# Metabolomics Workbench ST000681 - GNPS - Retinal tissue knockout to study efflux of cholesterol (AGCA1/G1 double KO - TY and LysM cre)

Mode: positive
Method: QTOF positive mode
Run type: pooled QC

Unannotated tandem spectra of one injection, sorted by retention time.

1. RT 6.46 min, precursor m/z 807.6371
peak_mz:
184.0732, 602.5261, 623.5021, 624.5013, 734.5696, 747.4926, 748.4980, 784.5887, 789.6237, 792.5912
Abundance:
100, 2, 11, 13, 4, 12, 17, 3, 3, 26

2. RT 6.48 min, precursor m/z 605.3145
peak_mz:
75.0008, 117.0106, 291.1060, 441.3026, 575.3090, 605.3152
Abundance:
1, 13, 2, 1, 23, 100

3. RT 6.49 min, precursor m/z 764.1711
peak_mz:
146.9805, 364.2614, 385.2721, 570.5201, 579.5347, 580.5405, 607.5076, 694.5123, 705.4749, 748.5299, 753.5903
Abundance:
2, 6, 21, 22, 53, 5, 6, 35, 15, 46, 100

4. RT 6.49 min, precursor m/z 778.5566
peak_mz:
184.0735, 385.2752, 570.5205, 579.5356, 581.4977, 607.5107, 637.5183, 694.5179, 705.4850, 748.5261, 753.5867, 764.5552, 778.5576
Abundance:
6, 6, 9, 91, 3, 3, 22, 15, 18, 24, 56, 100, 47

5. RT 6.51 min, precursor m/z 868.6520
peak_mz:
184.0735, 760.5824, 810.6014, 818.6078, 868.6552
Abundance:
30, 14, 75, 100, 22

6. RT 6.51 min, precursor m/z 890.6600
peak_mz:
184.0735, 548.5415, 760.5900, 768.5939, 810.6011, 818.6048, 868.5613, 868.6528, 872.6395
Abundance:
9, 3, 4, 3, 100, 39, 2, 20, 3

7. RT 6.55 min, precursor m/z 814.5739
peak_mz:
184.0736, 185.0765, 186.0778, 755.4993, 758.5695, 772.5869, 783.5670
Abundance:
38, 3, 2, 2, 26, 100, 2

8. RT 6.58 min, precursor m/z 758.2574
peak_mz:
124.9996, 184.0728, 185.0756, 740.6133, 756.2085
Abundance:
2, 100, 11, 3, 2

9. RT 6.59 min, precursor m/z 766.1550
peak_mz:
184.0729, 185.0765, 341.3029, 581.5417, 625.5182, 707.4988, 758.5343, 758.6219
Abundance:
49, 4, 3, 4, 86, 2, 3, 100

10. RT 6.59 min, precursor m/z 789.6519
peak_mz:
184.0720, 341.3034, 581.5403, 625.5178, 758.6240, 766.5598
Abundance:
14, 2, 3, 68, 20, 100

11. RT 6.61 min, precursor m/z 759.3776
peak_mz:
125.0000, 184.0734, 185.0764, 186.0779, 364.2630, 387.2875, 609.5256, 741.6200, 750.5477
Abundance:
2, 100, 23, 7, 3, 11, 62, 2, 86

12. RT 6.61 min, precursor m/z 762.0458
peak_mz:
86.0968, 124.9998, 184.0729, 185.0757, 186.0773, 750.5495, 759.1595, 759.6165, 760.1619
Abundance:
2, 5, 100, 34, 10, 3, 3, 13, 4
